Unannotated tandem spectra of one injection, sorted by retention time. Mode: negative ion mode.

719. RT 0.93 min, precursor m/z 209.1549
79.9525 <1000>
97.0661 <1000>

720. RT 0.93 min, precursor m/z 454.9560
353.0481 <1000>
375.0241 <152>
354.0468 <129>
371.0618 <64>

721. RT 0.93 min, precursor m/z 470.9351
353.0507 <1000>
80.9228 <58>
354.0388 <58>
375.0268 <58>

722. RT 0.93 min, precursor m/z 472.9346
353.0534 <1000>
371.0455 <358>
355.0522 <117>
354.0573 <78>
375.0214 <78>
61.9887 <39>
115.0771 <39>
129.0526 <39>
371.0185 <39>
372.0477 <39>
375.0350 <39>
391.0060 <39>
472.9334 <39>

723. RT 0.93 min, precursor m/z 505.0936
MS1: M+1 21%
375.0241 <1000>
353.0402 <665>
354.0388 <45>
371.0536 <45>
376.0289 <45>
473.2665 <45>

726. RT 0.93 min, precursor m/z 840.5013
773.5278 <1000>
744.5452 <637>
766.5366 <300>
774.5286 <177>
281.2367 <133>
327.2389 <133>
746.5557 <133>
80.9165 <89>
255.2349 <89>
790.5302 <89>
790.5500 <89>
840.4941 <89>
152.9978 <44>
254.2145 <44>
303.2357 <44>
527.2849 <44>
744.5951 <44>
745.5309 <44>
745.5501 <44>
745.5847 <44>
747.5465 <44>
790.5816 <44>

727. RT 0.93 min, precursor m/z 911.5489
911.5421 <1000>
744.5452 <800>
746.5672 <400>
840.4697 <400>
840.5308 <400>
840.5756 <400>
129.0478 <200>
180.0301 <200>
744.5146 <200>
744.5912 <200>
746.5326 <200>
766.5211 <200>
766.5483 <200>
767.5134 <200>
773.4810 <200>
773.5200 <200>
817.5511 <200>
840.6082 <200>
841.4925 <200>

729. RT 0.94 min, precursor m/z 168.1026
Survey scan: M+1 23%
78.9156 <1000>
82.9580 <1000>
61.9888 <667>
79.9526 <333>
80.9116 <333>
80.9217 <333>
96.9583 <333>
110.9516 <333>
122.0332 <333>

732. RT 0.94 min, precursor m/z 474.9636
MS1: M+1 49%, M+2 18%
221.1533 <1000>
371.0569 <735>
220.1535 <684>
236.1066 <302>
192.1196 <105>
353.0539 <105>
355.0474 <79>
78.9194 <53>
80.9191 <53>
182.8277 <53>
205.1205 <53>
293.1787 <53>
354.0473 <53>
372.0482 <53>
373.0517 <53>
474.9684 <53>

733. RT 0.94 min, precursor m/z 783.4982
687.5630 <1000>
783.5068 <352>
371.0542 <235>
688.5471 <235>
689.5135 <235>
731.5560 <235>
80.9154 <117>
129.0528 <117>
221.1491 <117>
253.2189 <117>
372.0509 <117>
474.9530 <117>
689.5393 <117>
689.5615 <117>
690.4916 <117>

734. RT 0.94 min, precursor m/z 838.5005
744.5502 <1000>
742.5233 <311>
78.9206 <306>
687.5483 <244>
281.2418 <146>
745.5474 <146>
764.5161 <146>
78.9131 <97>
764.5005 <97>
480.3087 <49>
688.5029 <49>
743.5191 <49>
744.6077 <49>
745.5205 <49>
745.5934 <49>
783.5068 <49>
783.6445 <49>
784.6006 <49>

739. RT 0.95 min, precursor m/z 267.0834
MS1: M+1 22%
115.0411 <1000>
233.1515 <378>
96.9596 <252>
98.9511 <252>
114.9341 <252>
129.0528 <252>
61.9855 <126>
78.9169 <126>
80.9141 <126>
80.9255 <126>
182.8239 <126>

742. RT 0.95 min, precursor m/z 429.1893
129.0544 <1000>
298.9960 <1000>
371.0542 <1000>
59.0151 <667>
61.9877 <667>
134.0356 <667>
277.0209 <667>
277.1448 <667>
281.1806 <667>
372.0645 <667>
411.2819 <667>
411.3104 <667>
429.1888 <667>
78.9169 <333>
80.9128 <333>
100.9331 <333>
121.0264 <333>
127.1095 <333>
151.0369 <333>
182.8201 <333>
221.1554 <333>
222.1491 <333>
223.1555 <333>
238.1080 <333>
272.0827 <333>
299.0155 <333>
353.0407 <333>
353.0618 <333>
375.0355 <333>
391.0010 <333>
393.0041 <333>

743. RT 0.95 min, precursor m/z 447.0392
80.9141 <1000>
78.9206 <231>
287.1352 <231>
429.2936 <231>
169.1006 <115>
281.0486 <115>
298.9887 <115>
344.0821 <115>
353.0433 <115>
371.0623 <115>
388.0558 <115>
388.0862 <115>
429.0898 <115>
429.1917 <115>

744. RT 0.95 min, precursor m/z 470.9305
353.0539 <1000>
78.9206 <78>
80.9154 <78>
391.0010 <78>
447.1296 <78>
129.0496 <39>
163.8953 <39>
182.8334 <39>
221.1512 <39>
354.0526 <39>
371.0488 <39>
375.0518 <39>

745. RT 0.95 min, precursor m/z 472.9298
353.0460 <1000>
371.0569 <370>
354.0552 <68>
355.0395 <68>
355.0686 <68>
116.9281 <45>
354.0341 <45>
354.0658 <45>
391.0038 <45>

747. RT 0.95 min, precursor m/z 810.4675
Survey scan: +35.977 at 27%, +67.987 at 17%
716.5232 <1000>
799.5409 <256>
78.9194 <85>
80.9166 <85>
353.0407 <85>
714.4935 <85>
717.5090 <85>
747.5245 <85>
799.5091 <85>
799.5767 <85>
800.5186 <85>

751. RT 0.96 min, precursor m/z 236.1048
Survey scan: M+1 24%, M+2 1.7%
177.0936 <1000>
192.1155 <278>
148.0606 <195>
63.9623 <181>
218.0900 <98>
79.9537 <65>
99.9262 <65>
116.0499 <65>
190.0934 <65>
57.9758 <33>
78.9193 <33>
116.9295 <33>
134.0387 <33>
135.0411 <33>
136.0455 <33>
175.0743 <33>
176.0816 <33>
190.1050 <33>
193.1178 <33>
201.0932 <33>
203.0647 <33>
217.0847 <33>
218.0775 <33>
218.1107 <33>

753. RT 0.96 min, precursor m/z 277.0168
93.0360 <1000>
77.0407 <196>
134.0436 <51>
198.0660 <43>
127.1094 <40>
79.9575 <32>
147.0127 <32>

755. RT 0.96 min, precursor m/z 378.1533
221.1531 <1000>
220.1470 <646>
236.1064 <447>
78.9205 <53>
93.0374 <35>
96.9623 <35>
164.0895 <35>
177.0973 <35>
192.1096 <35>
218.0941 <35>
218.1086 <35>
277.0112 <35>
298.9908 <35>

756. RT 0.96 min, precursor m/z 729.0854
353.0403 <1000>
729.0794 <424>
220.1429 <113>
221.1531 <85>
236.1042 <85>
375.0242 <85>
351.9376 <56>
354.0469 <56>
375.0406 <56>

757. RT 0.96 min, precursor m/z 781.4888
687.5402 <1000>
353.0509 <257>
729.1022 <237>
685.5153 <190>
80.9165 <142>
688.5169 <142>
731.5780 <142>
688.5464 <95>
729.5234 <95>
729.5651 <95>
731.5515 <95>
781.4778 <95>
61.9887 <47>
78.9118 <47>
354.0601 <47>
375.0242 <47>
454.9506 <47>
686.5273 <47>
688.5612 <47>
699.4738 <47>
728.5407 <47>
730.0890 <47>
731.5210 <47>

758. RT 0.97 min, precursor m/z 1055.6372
1055.6229 <1000>
353.0482 <896>
687.5328 <420>
687.5586 <420>
685.5226 <168>
688.5280 <84>
731.5400 <84>
781.4935 <84>
781.5643 <84>
1052.2883 <84>

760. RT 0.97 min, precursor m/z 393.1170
241.0723 <1000>
59.0150 <115>
80.9165 <86>
198.0660 <86>
61.9865 <57>
78.9131 <57>
78.9205 <57>
96.9582 <57>
192.0532 <57>
271.0682 <57>

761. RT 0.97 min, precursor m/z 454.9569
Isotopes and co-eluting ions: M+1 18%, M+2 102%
353.0456 <1000>
375.0269 <109>
354.0469 <73>

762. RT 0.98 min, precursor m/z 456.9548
353.0456 <1000>
375.0297 <144>
355.0444 <75>
354.0496 <65>

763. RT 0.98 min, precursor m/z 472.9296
353.0482 <1000>
371.0592 <315>
354.0548 <105>
355.0523 <72>
355.0364 <57>
390.9922 <49>
391.0117 <31>

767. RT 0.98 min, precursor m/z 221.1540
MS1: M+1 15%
221.1573 <1000>
148.9957 <160>
206.1257 <160>
130.9769 <107>
148.0538 <107>
149.0557 <107>
205.1263 <107>
59.0107 <53>
77.0395 <53>
99.9206 <53>
149.0609 <53>
164.0751 <53>

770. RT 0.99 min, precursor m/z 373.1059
221.1510 <1000>
78.9193 <886>
220.1492 <673>
236.1043 <450>
192.1175 <66>
93.0347 <50>
205.1243 <50>
218.0983 <50>
59.0129 <33>
156.9916 <33>
158.9927 <33>

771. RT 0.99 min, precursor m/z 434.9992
78.9168 <1000>
375.0298 <951>
80.9140 <317>
220.1471 <317>
221.1531 <317>
129.0527 <238>
160.8443 <158>
192.0571 <158>
236.0957 <158>
96.9582 <79>
110.9841 <79>
171.0539 <79>
211.1122 <79>
283.2599 <79>
319.2787 <79>
373.0297 <79>
375.0651 <79>
376.0345 <79>

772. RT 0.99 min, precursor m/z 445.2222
236.1043 <1000>
221.1552 <910>
129.0575 <416>
78.9168 <356>
220.1471 <150>
293.1713 <150>
71.0141 <112>
220.1346 <112>
222.1552 <112>
237.1115 <112>
275.1761 <112>
445.2208 <112>
242.0726 <75>
314.9699 <75>
372.1888 <75>
427.2025 <75>
80.9140 <37>
130.0603 <37>
134.0355 <37>
169.0548 <37>
184.8203 <37>
220.1638 <37>
223.0252 <37>
231.1730 <37>
241.0767 <37>
250.0513 <37>
271.0752 <37>
283.2599 <37>
294.1778 <37>
371.0458 <37>
375.0189 <37>

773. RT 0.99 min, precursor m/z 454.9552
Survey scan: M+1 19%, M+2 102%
353.0483 <1000>
354.0523 <120>
375.0298 <107>

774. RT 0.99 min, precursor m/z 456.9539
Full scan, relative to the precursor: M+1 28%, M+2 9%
353.0457 <1000>
375.0298 <177>
354.0549 <76>
355.0471 <70>

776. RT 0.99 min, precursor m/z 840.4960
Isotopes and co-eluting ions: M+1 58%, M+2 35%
744.5533 <1000>
353.0509 <336>
766.5488 <202>
80.9140 <135>
80.9178 <135>
281.2510 <135>
716.5038 <135>
716.5302 <135>
745.5391 <135>
746.5715 <135>
766.5138 <135>
810.4878 <135>
255.2283 <67>
353.0641 <67>
375.0243 <67>
714.5155 <67>
745.5544 <67>
745.5851 <67>
746.5177 <67>
790.5189 <67>
811.5202 <67>

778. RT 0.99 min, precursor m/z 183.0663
78.9193 <1000>
80.9178 <870>
139.0845 <153>
96.9609 <61>
109.0196 <61>
45.9945 <31>
95.0144 <31>
101.9251 <31>
111.0552 <31>
123.0083 <31>
137.0076 <31>

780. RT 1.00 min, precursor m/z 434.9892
375.0352 <1000>
129.0559 <767>
80.9178 <613>
233.1535 <613>
78.9168 <460>
192.0454 <460>
78.9281 <307>
74.0028 <153>
160.8336 <153>
171.0612 <153>
374.9998 <153>
377.0134 <153>
403.2425 <153>

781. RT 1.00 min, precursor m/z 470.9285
353.0509 <1000>
375.0161 <81>
435.2793 <81>
78.9206 <54>
233.1535 <54>
351.0288 <54>
354.0443 <54>
375.0434 <54>
391.0007 <54>

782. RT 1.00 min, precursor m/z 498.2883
353.0430 <1000>
498.2946 <614>
129.0543 <246>
192.0474 <123>
221.1573 <123>
354.0443 <123>

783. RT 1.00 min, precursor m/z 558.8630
353.0483 <1000>
375.0161 <316>
375.0352 <237>
454.9237 <237>
456.9489 <158>
180.8192 <79>
182.8105 <79>
281.1002 <79>
354.0443 <79>
374.9971 <79>
391.0034 <79>
454.9507 <79>
498.2883 <79>
498.3071 <79>
499.2988 <79>

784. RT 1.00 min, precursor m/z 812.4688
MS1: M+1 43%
716.5226 <1000>
812.4611 <291>
80.9165 <218>
253.2164 <218>
353.0457 <218>
718.5175 <218>
717.5197 <145>
718.5400 <145>
78.9181 <73>
129.0511 <73>
182.8238 <73>
227.2058 <73>
255.2283 <73>
353.0615 <73>
456.9279 <73>
717.5573 <73>
718.5551 <73>
738.4963 <73>
762.5198 <73>

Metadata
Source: Homo sapiens
MS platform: ABI Sciex 6600 TripleTOF
Genotype: circLARP2 knockout
Material: Cultured cells
Strain: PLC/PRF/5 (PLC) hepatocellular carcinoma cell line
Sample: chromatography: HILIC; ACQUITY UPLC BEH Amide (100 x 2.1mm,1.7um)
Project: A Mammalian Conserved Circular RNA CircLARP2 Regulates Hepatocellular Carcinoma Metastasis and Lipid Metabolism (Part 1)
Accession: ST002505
